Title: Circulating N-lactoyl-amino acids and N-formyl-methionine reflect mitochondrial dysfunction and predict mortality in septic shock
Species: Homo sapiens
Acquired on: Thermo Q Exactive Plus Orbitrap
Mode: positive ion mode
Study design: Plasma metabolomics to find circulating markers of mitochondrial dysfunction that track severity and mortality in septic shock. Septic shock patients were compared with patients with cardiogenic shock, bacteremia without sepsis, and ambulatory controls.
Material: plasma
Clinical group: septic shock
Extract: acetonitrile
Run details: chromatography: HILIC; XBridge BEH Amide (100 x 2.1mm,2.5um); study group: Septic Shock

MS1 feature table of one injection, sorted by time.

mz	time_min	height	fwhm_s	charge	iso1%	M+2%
147.113	5.27	3.4e5	9	-	-	-
197.053	5.27	2.5e5	20	-	-	-
265.105	5.27	2.3e5	7	-	-	-
271.092	5.27	2.0e5	5	-	-	-
149.023	5.27	2.0e5	23	-	-	-
358.222	5.27	1.8e5	6	-	-	-
189.123	5.27	1.7e5	5	-	-	-
185.053	5.27	1.5e5	5	-	-	-
313.046	5.27	1.3e5	11	-	-	-
97.040	5.27	7.1e4	21	-	-	-
104.992	5.27	6.5e4	8	-	-	-
136.062	5.27	6.2e4	11	-	-	-
82.065	5.27	5.7e4	5	-	-	-
89.071	5.27	5.4e4	8	-	-	-
130.159	5.27	4.3e4	8	-	-	-
246.091	5.29	8.0e5	6	-	-	-
191.018	5.29	7.5e5	5	-	-	-
120.066	5.29	5.7e5	11	-	-	-
176.092	5.29	3.5e5	6	-	-	-
110.071	5.29	2.4e5	7	-	-	-
249.085	5.29	2.1e5	6	-	-	-
194.102	5.29	1.7e5	7	-	-	-
139.098	5.29	1.6e5	6	-	-	-
514.154	5.29	1.6e5	5	-	-	-
334.139	5.29	1.4e5	6	-	-	-
72.044	5.29	7.9e4	7	-	-	-
227.139	5.29	7.7e4	7	-	-	-
135.081	5.29	5.6e4	11	-	-	-
138.055	5.29	4.5e4	7	-	-	-
233.063	5.31	1.0e6	6	-	-	-
215.139	5.31	7.5e5	19	1	9	-
267.109	5.31	6.1e5	5	-	-	-
217.068	5.31	5.1e5	5	-	-	-
267.120	5.31	4.9e5	7	-	-	-
156.077	5.31	3.8e5	15	-	-	-
160.097	5.31	2.8e5	8	-	-	-
255.145	5.31	2.7e5	6	-	-	-
102.055	5.31	2.6e5	11	-	-	-
245.150	5.31	2.3e5	20	-	-	-
182.092	5.31	2.3e5	20	-	-	-
75.055	5.31	2.2e5	38	-	-	-
213.123	5.31	2.0e5	14	-	-	-
245.161	5.31	1.8e5	7	-	-	-
175.119	5.31	1.4e5	18	-	-	-
252.143	5.31	1.3e5	5	-	-	-
218.059	5.31	1.1e5	5	-	-	-
224.095	5.31	9.9e4	21	-	-	-
349.073	5.31	9.8e4	5	-	-	-
226.155	5.31	8.6e4	5	-	-	-
206.102	5.31	8.5e4	5	-	-	-
317.111	5.31	6.8e4	6	-	-	-
73.076	5.31	5.4e4	6	-	-	-
315.086	5.31	5.0e4	6	-	-	-
261.102	5.31	4.8e4	6	-	-	-
160.108	5.33	9.5e5	6	1	7	-
148.043	5.33	8.8e5	6	-	-	-
230.186	5.33	7.3e5	8	1	12	-
194.118	5.33	4.9e5	41	-	-	-
93.065	5.33	3.4e5	6	-	-	-
170.092	5.33	2.7e5	16	-	-	-
85.040	5.33	2.3e5	50	-	-	-
203.103	5.33	2.1e5	5	-	-	-
216.098	5.33	2.0e5	4	-	-	-
388.074	5.33	1.7e5	5	-	-	-
228.098	5.33	1.2e5	5	-	-	-
117.102	5.33	1.0e5	6	-	-	-
375.763	5.33	6.8e4	8	-	-	-
187.144	5.33	6.6e4	8	-	-	-
323.000	5.33	6.2e4	5	-	-	-
214.090	5.33	5.1e4	8	-	-	-
76.076	5.33	4.8e4	8	-	-	-
125.004	5.35	6.5e5	5	-	-	-
559.045	5.35	5.8e5	5	-	-	-
117.066	5.35	5.2e5	6	-	-	-
119.073	5.35	5.1e5	6	-	-	-
167.027	5.35	4.7e5	5	-	-	-
126.012	5.35	3.8e5	5	-	-	-
324.058	5.35	3.0e5	5	-	-	-
318.095	5.35	2.0e5	4	-	-	-
159.076	5.35	1.6e5	5	-	-	-
131.082	5.35	1.5e5	6	-	-	-
342.191	5.35	8.1e4	5	-	-	-
296.064	5.35	7.2e4	6	-	-	-
245.107	5.36	3.9e5	4	-	-	-
519.088	5.36	3.8e5	4	-	-	-
375.098	5.36	3.5e5	6	-	-	-
221.025	5.36	2.3e5	6	-	-	-
446.136	5.36	1.7e5	6	-	-	-
402.098	5.36	1.2e5	7	-	-	-
304.061	5.36	1.1e5	5	-	-	-
517.172	5.36	9.4e4	6	-	-	-
227.045	5.36	8.6e4	5	-	-	-
181.037	5.38	7.9e5	4	-	-	-
78.956	5.38	1.9e5	7	-	-	-
267.111	5.40	4.3e5	15	-	-	-
200.068	5.40	3.1e5	6	-	-	-
268.142	5.40	2.4e5	6	-	-	-
244.948	5.40	2.2e5	9	-	-	-
179.982	5.40	2.2e5	4	-	-	-
476.744	5.40	1.5e5	5	-	-	-
414.744	5.40	1.3e5	5	-	-	-
218.043	5.40	1.3e5	8	-	-	-
166.951	5.42	9.5e5	9	-	-	-
138.920	5.42	9.4e5	16	-	-	-
176.868	5.42	7.1e5	14	-	-	-
263.003	5.42	6.4e5	7	-	-	-
169.961	5.42	3.0e5	7	-	-	-
317.003	5.42	2.8e5	6	-	-	-
258.981	5.42	2.2e5	6	-	-	-
806.648	5.42	2.1e5	9	-	-	-
114.893	5.42	2.1e5	16	-	-	-
148.940	5.42	2.0e5	7	-	-	-
454.832	5.42	1.9e5	13	-	-	-
196.961	5.42	1.8e5	10	-	-	-
232.074	5.42	1.8e5	13	-	-	-
282.903	5.42	1.7e5	8	-	-	-
414.762	5.42	1.6e5	7	-	-	-
86.909	5.42	1.6e5	17	-	-	-
279.110	5.42	1.4e5	14	-	-	-
510.741	5.42	1.4e5	6	-	-	-
314.845	5.42	1.0e5	6	-	-	-
338.851	5.42	1.0e5	14	-	-	-
94.925	5.42	8.5e4	14	-	-	-
281.090	5.42	7.4e4	7	-	-	-
182.058	5.42	7.0e4	7	-	-	-
374.809	5.44	9.9e5	15	-	-	-
414.897	5.44	9.0e5	8	-	-	-
472.785	5.44	9.0e5	15	-	-	-
766.713	5.44	4.6e5	8	-	-	-
428.795	5.44	4.6e5	7	-	-	-
121.923	5.44	4.5e5	15	-	-	-
432.851	5.44	3.5e5	12	-	-	-
632.759	5.44	3.0e5	6	-	-	-
686.728	5.44	2.9e5	8	-	-	-
706.694	5.44	2.8e5	7	1	55	-
768.716	5.44	2.7e5	6	-	-	-
514.832	5.44	2.3e5	8	-	-	-
168.949	5.44	2.3e5	9	-	-	-
138.932	5.44	2.2e5	6	-	-	-
416.855	5.44	1.9e5	10	-	-	-
434.829	5.44	1.9e5	7	-	-	-
572.760	5.44	1.9e5	14	-	-	-
650.786	5.44	1.6e5	5	-	-	-
612.809	5.44	1.4e5	7	-	-	-
136.071	5.44	1.3e5	13	-	-	-
728.759	5.44	1.2e5	6	-	-	-
362.905	5.44	1.1e5	7	-	-	-
222.900	5.44	1.1e5	13	-	-	-
574.740	5.44	1.1e5	5	-	-	-
634.739	5.44	9.7e4	5	-	-	-
94.961	5.44	8.2e4	15	-	-	-
434.867	5.46	1.0e6	8	1	9	-
862.714	5.46	1.0e6	6	1	26	69
630.823	5.46	9.8e5	6	1	17	-
318.879	5.46	9.7e5	7	-	-	-
584.815	5.46	8.5e5	7	-	-	-
960.691	5.46	6.7e5	6	1	18	88
630.781	5.46	6.4e5	14	-	-	-
388.861	5.46	6.4e5	10	-	-	-
112.896	5.46	6.1e5	14	-	-	-
532.806	5.46	5.3e5	13	-	-	-
512.874	5.46	5.3e5	6	-	-	-
220.902	5.46	5.0e5	12	-	-	-
570.762	5.46	4.9e5	8	-	-	-
294.880	5.46	4.7e5	12	-	-	-
668.736	5.46	4.5e5	7	1	55	84
474.784	5.46	4.4e5	14	-	-	-
728.801	5.46	4.3e5	8	-	-	-
920.756	5.46	4.3e5	6	-	-	-
376.806	5.46	4.3e5	15	-	-	-
376.825	5.46	4.2e5	10	-	-	-
618.771	5.46	3.8e5	5	-	-	-
716.747	5.46	3.8e5	5	-	-	-
608.718	5.46	3.7e5	7	-	-	-
617.772	5.46	3.7e5	5	-	-	-
804.671	5.46	3.6e5	7	-	-	-
610.851	5.46	3.6e5	7	-	-	-
586.813	5.46	3.5e5	8	-	-	-
688.721	5.46	3.2e5	9	-	-	-
138.933	5.46	3.2e5	12	-	-	-
474.803	5.46	3.2e5	7	-	-	-
632.783	5.46	3.1e5	12	-	-	-
687.726	5.46	2.9e5	7	-	-	-
390.858	5.46	2.9e5	6	-	-	-
785.704	5.46	2.9e5	5	-	-	-
922.755	5.46	2.9e5	6	-	-	-
416.895	5.46	2.9e5	9	-	-	-
356.855	5.46	2.8e5	12	-	-	-
637.739	5.46	2.8e5	8	-	-	-
638.738	5.46	2.6e5	5	-	-	-
619.766	5.46	2.6e5	5	-	-	-
715.749	5.46	2.6e5	5	-	-	-
610.717	5.46	2.6e5	9	-	-	-
588.750	5.46	2.6e5	5	-	-	-
624.749	5.46	2.5e5	12	-	-	-
320.877	5.46	2.5e5	9	-	-	-
737.710	5.46	2.5e5	5	-	-	-
534.805	5.46	2.4e5	8	-	-	-
814.724	5.46	2.3e5	6	-	-	-
526.772	5.46	2.2e5	6	-	-	-
434.849	5.46	2.2e5	13	-	-	-
735.717	5.46	2.2e5	8	-	-	-
514.872	5.46	2.1e5	8	-	-	-
124.923	5.46	2.1e5	15	-	-	-
236.903	5.46	2.1e5	13	-	-	-
308.850	5.46	2.0e5	10	-	-	-
140.942	5.46	2.0e5	13	-	-	-
140.918	5.46	2.0e5	17	-	-	-
83.222	5.46	1.9e5	9	-	-	-
534.786	5.46	1.8e5	15	-	-	-
612.849	5.46	1.7e5	5	-	-	-
826.775	5.46	1.7e5	5	-	-	-
214.084	5.46	1.6e5	5	-	-	-
883.678	5.46	1.5e5	5	-	-	-
552.810	5.46	1.4e5	5	-	-	-
708.827	5.46	1.4e5	5	-	-	-
333.097	5.46	1.3e5	9	-	-	-
534.824	5.46	1.2e5	6	-	-	-
338.870	5.46	1.1e5	7	-	-	-
355.012	5.46	1.0e5	8	-	-	-
96.934	5.46	9.7e4	16	-	-	-
138.993	5.46	9.1e4	12	-	-	-
122.925	5.48	9.5e5	13	-	-	-
194.905	5.48	6.0e5	13	-	-	-
185.939	5.48	4.5e5	3	-	-	-
110.027	5.48	4.4e5	6	-	-	-
109.917	5.48	3.2e5	14	-	-	-
736.712	5.48	2.9e5	7	-	-	-
784.703	5.48	2.0e5	3	-	-	-
722.726	5.48	1.7e5	5	-	-	-
315.879	5.48	1.5e5	8	-	-	-
572.780	5.48	1.5e5	9	-	-	-
813.725	5.48	1.5e5	5	-	-	-
283.916	5.48	1.4e5	5	-	-	-
121.916	5.48	1.2e5	12	-	-	-
158.040	5.48	8.8e4	13	-	-	-
136.950	5.50	3.8e5	8	-	-	-
136.957	5.50	2.7e5	9	-	-	-
234.877	5.50	1.2e5	9	-	-	-
182.888	5.50	9.8e4	12	-	-	-
687.888	5.52	1.1e6	5	-	-	-
491.935	5.52	8.6e5	5	-	-	-
132.066	5.52	8.4e5	5	-	-	-
559.873	5.52	6.4e5	6	-	-	-
366.911	5.52	6.0e5	6	-	-	-
77.927	5.52	5.5e5	13	-	-	-
176.883	5.52	4.9e5	16	-	-	-
756.838	5.52	4.7e5	6	-	-	-
368.926	5.52	3.9e5	6	-	-	-
796.774	5.52	3.6e5	5	-	-	-
591.909	5.52	3.5e5	5	-	-	-
698.797	5.52	3.4e5	5	-	-	-
207.978	5.52	3.4e5	5	-	-	-
406.864	5.52	3.3e5	6	-	-	-
758.838	5.52	2.8e5	5	-	-	-
753.828	5.52	2.7e5	5	-	-	-
504.841	5.52	2.5e5	6	-	-	-
695.784	5.52	2.4e5	8	-	-	-
564.881	5.52	2.1e5	5	-	-	-
854.815	5.52	2.0e5	5	-	-	-
406.845	5.52	2.0e5	5	-	-	-
662.861	5.52	2.0e5	5	-	-	-
894.749	5.52	1.9e5	5	-	-	-
234.898	5.52	1.8e5	10	-	-	-
662.818	5.52	1.7e5	8	-	-	-
504.822	5.52	1.7e5	5	-	-	-
559.853	5.52	1.6e5	5	-	-	-
793.762	5.52	1.6e5	6	-	-	-
700.797	5.52	1.4e5	5	-	-	-
616.851	5.52	1.4e5	5	-	-	-
602.818	5.52	1.3e5	5	-	-	-
634.783	5.52	1.2e5	12	-	-	-
520.872	5.52	1.2e5	5	-	-	-
178.865	5.52	1.1e5	15	-	-	-
234.891	5.52	1.0e5	8	-	-	-
79.925	5.52	9.5e4	13	-	-	-
697.782	5.52	8.0e4	6	-	-	-
404.866	5.54	1.2e6	6	-	-	-
592.922	5.54	9.3e5	5	-	-	-
589.911	5.54	9.2e5	5	-	-	-
319.910	5.54	9.0e5	6	-	-	-
494.944	5.54	8.1e5	5	-	-	-
324.918	5.54	6.3e5	5	-	-	-
306.889	5.54	6.2e5	5	-	-	-
401.856	5.54	6.1e5	6	-	-	-
398.965	5.54	6.0e5	5	-	-	-
502.843	5.54	5.9e5	6	-	-	-
292.970	5.54	5.7e5	5	-	-	-
221.933	5.54	5.4e5	5	-	-	-
395.955	5.54	5.3e5	5	-	-	-
300.988	5.54	5.2e5	5	-	-	-
297.978	5.54	5.0e5	5	-	-	-
390.947	5.54	5.0e5	5	-	-	-
692.898	5.54	4.5e5	5	-	-	-
594.920	5.54	4.3e5	5	-	-	-
562.863	5.54	4.0e5	5	-	-	-
84.911	5.54	3.4e5	17	-	-	-
600.820	5.54	3.0e5	5	-	-	-
363.901	5.54	2.9e5	5	-	-	-
321.908	5.54	2.9e5	5	-	-	-
172.973	5.54	2.9e5	5	-	-	-
226.941	5.54	2.9e5	5	-	-	-
303.879	5.54	2.8e5	5	-	-	-
464.887	5.54	2.8e5	5	-	-	-
496.942	5.54	2.7e5	5	-	-	-
98.926	5.54	2.6e5	16	-	-	-
499.833	5.54	2.5e5	6	-	-	-
420.897	5.54	2.3e5	5	-	-	-
138.934	5.54	2.3e5	8	-	-	-
79.990	5.54	2.2e5	16	-	-	-
176.886	5.54	2.0e5	13	-	-	-
348.957	5.54	1.8e5	5	-	-	-
362.855	5.54	1.6e5	5	-	-	-
564.842	5.54	1.5e5	5	-	-	-
461.877	5.54	1.5e5	5	-	-	-
597.809	5.54	1.3e5	7	-	-	-
176.796	5.54	1.1e5	15	-	-	-
213.006	5.58	9.8e5	5	-	-	-
343.981	5.58	8.9e5	5	-	-	-
152.022	5.58	8.1e5	6	-	-	-
245.053	5.58	7.5e5	5	-	-	-
175.050	5.58	7.1e5	6	-	-	-
155.041	5.58	6.9e5	5	-	-	-
670.715	5.58	1.8e5	6	-	-	-
91.054	5.58	6.8e4	8	-	-	-
241.095	5.60	2.5e5	5	-	-	-
476.762	5.60	1.7e5	6	-	-	-
574.720	5.60	1.1e5	5	-	-	-
94.899	5.60	5.5e4	6	-	-	-
232.842	5.62	1.1e6	7	-	-	-
208.048	5.62	4.7e5	10	-	-	-
412.764	5.62	4.4e5	7	-	-	-
210.122	5.62	4.0e5	5	-	-	-
474.764	5.62	3.6e5	7	-	-	-
414.744	5.62	3.4e5	6	-	-	-
298.045	5.62	3.1e5	4	-	-	-
414.762	5.62	1.6e5	6	-	-	-
634.740	5.62	1.6e5	5	-	-	-
193.973	5.62	1.3e5	5	-	-	-
636.719	5.62	1.0e5	5	-	-	-
330.139	5.62	9.1e4	6	-	-	-
276.832	5.64	8.8e5	10	-	-	-
170.092	5.64	7.2e5	12	-	-	-
376.788	5.64	7.1e5	7	-	-	-
370.230	5.64	5.2e5	4	-	-	-
178.951	5.64	4.3e5	5	-	-	-
288.075	5.64	4.2e5	5	-	-	-
234.840	5.64	3.9e5	8	-	-	-
316.785	5.64	3.8e5	7	-	-	-
476.744	5.64	3.4e5	6	-	-	-
326.030	5.64	2.8e5	5	-	-	-
278.830	5.64	2.7e5	7	-	-	-
576.700	5.64	2.6e5	5	-	-	-
378.786	5.64	2.5e5	8	-	-	-
370.754	5.64	2.4e5	6	-	-	-
638.699	5.64	2.0e5	5	-	-	-
338.832	5.64	1.9e5	6	-	-	-
514.700	5.64	1.7e5	5	-	-	-
676.655	5.64	1.6e5	5	-	-	-
478.742	5.64	1.5e5	5	-	-	-
416.741	5.64	1.3e5	5	-	-	-
452.698	5.64	1.1e5	5	-	-	-
640.698	5.64	9.9e4	5	-	-	-
128.071	5.64	6.0e4	6	-	-	-
126.055	5.64	5.5e4	8	-	-	-
332.274	5.66	1.1e6	5	-	-	-
175.108	5.66	2.8e5	6	-	-	-
81.045	5.66	9.7e4	5	-	-	-
74.060	5.68	7.3e5	6	-	-	-
355.012	5.68	7.3e5	4	-	-	-
111.148	5.68	7.2e5	5	-	-	-
163.110	5.68	3.9e5	5	-	-	-
118.086	5.68	3.6e5	5	-	-	-
229.155	5.68	3.4e5	6	-	-	-
392.968	5.68	2.9e5	4	-	-	-
194.117	5.68	1.8e5	7	-	-	-
124.087	5.68	1.5e5	5	-	-	-
118.123	5.68	1.4e5	9	-	-	-
199.001	5.68	1.4e5	6	-	-	-
84.081	5.70	7.3e5	8	-	-	-
220.941	5.70	6.9e5	6	-	-	-
83.060	5.70	6.9e5	5	-	-	-
98.058	5.71	1.1e6	5	-	-	-
168.946	5.71	1.0e6	3	-	-	-
464.953	5.71	7.4e5	6	-	-	-
357.157	5.71	7.4e5	5	-	-	-
122.964	5.71	7.2e5	5	-	-	-
246.033	5.71	5.6e5	6	-	-	-
244.960	5.71	4.4e5	7	-	-	-
669.960	5.73	9.9e5	5	-	-	-
134.019	5.73	8.8e5	8	-	-	-
301.036	5.73	7.7e5	11	-	-	-
128.948	5.73	7.5e5	8	-	-	-
328.035	5.73	6.8e5	6	-	-	-
266.097	5.73	6.7e5	5	-	-	-
792.965	5.73	5.3e5	7	-	-	-
763.943	5.73	5.3e5	7	-	-	-
722.942	5.73	5.3e5	15	-	-	-
576.478	5.73	4.6e5	11	-	-	-
640.939	5.73	4.6e5	8	-	-	-
